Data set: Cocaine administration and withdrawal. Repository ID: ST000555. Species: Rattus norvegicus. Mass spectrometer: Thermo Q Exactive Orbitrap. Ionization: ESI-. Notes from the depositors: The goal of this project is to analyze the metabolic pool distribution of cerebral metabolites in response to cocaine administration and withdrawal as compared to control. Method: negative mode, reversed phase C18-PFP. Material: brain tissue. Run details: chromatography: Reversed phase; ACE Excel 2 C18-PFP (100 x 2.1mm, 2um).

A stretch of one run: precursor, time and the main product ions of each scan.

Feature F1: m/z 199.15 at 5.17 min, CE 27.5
strong (>30%): 199.17
weak (<5%): 181.13

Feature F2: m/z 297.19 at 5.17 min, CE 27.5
strong (>30%): 185.15 279.14
medium (5-30%): 169.07 197.10 251.17 280.18
weak (<5%): 183.13 184.52 186.07

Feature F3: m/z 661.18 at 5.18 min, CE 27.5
strong (>30%): 433.26
medium (5-30%): 245.07 307.06 434.28 489.22 507.27 508.30 569.26
weak (<5%): 570.36

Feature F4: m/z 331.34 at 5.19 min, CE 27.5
strong (>30%): 313.38
medium (5-30%): 314.32
weak (<5%): 279.20 331.28

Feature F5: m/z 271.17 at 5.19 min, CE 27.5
strong (>30%): 225.19
medium (5-30%): 99.13 155.12 226.19 235.20 251.19 253.15
weak (<5%): 97.02 169.18 171.05 227.07 236.26 252.14 254.27

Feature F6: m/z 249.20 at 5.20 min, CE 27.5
strong (>30%): 205.10
medium (5-30%): 204.39 231.09
weak (<5%): 151.20 229.23

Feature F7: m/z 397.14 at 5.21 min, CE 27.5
strong (>30%): 369.09
medium (5-30%): 287.05 340.29 341.27 353.24 355.16 370.26
weak (<5%): 342.15 343.09 352.54 354.26 379.15 395.07 397.10

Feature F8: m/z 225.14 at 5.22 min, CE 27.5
strong (>30%): 225.18
medium (5-30%): 207.15

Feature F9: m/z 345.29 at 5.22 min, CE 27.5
strong (>30%): 313.30
medium (5-30%): 314.27
weak (<5%): 327.27 331.34

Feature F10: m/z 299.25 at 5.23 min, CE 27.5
strong (>30%): 183.98 253.21 254.26 281.19
medium (5-30%): 139.05 169.19 182.95 185.05 255.18 282.31 299.23
weak (<5%): 155.14 156.08 167.06

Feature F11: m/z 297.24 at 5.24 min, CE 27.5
strong (>30%): 182.94 184.02 253.17 297.24
medium (5-30%): 139.13 155.17 185.02 198.07 233.22 254.32 279.28
weak (<5%): 197.06 226.14 251.28

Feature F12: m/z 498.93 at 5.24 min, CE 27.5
strong (>30%): 249.13 425.34
medium (5-30%): 351.15 426.33 427.27 439.16 454.06 455.15 461.57 465.47 466.91 479.35 480.37 481.36
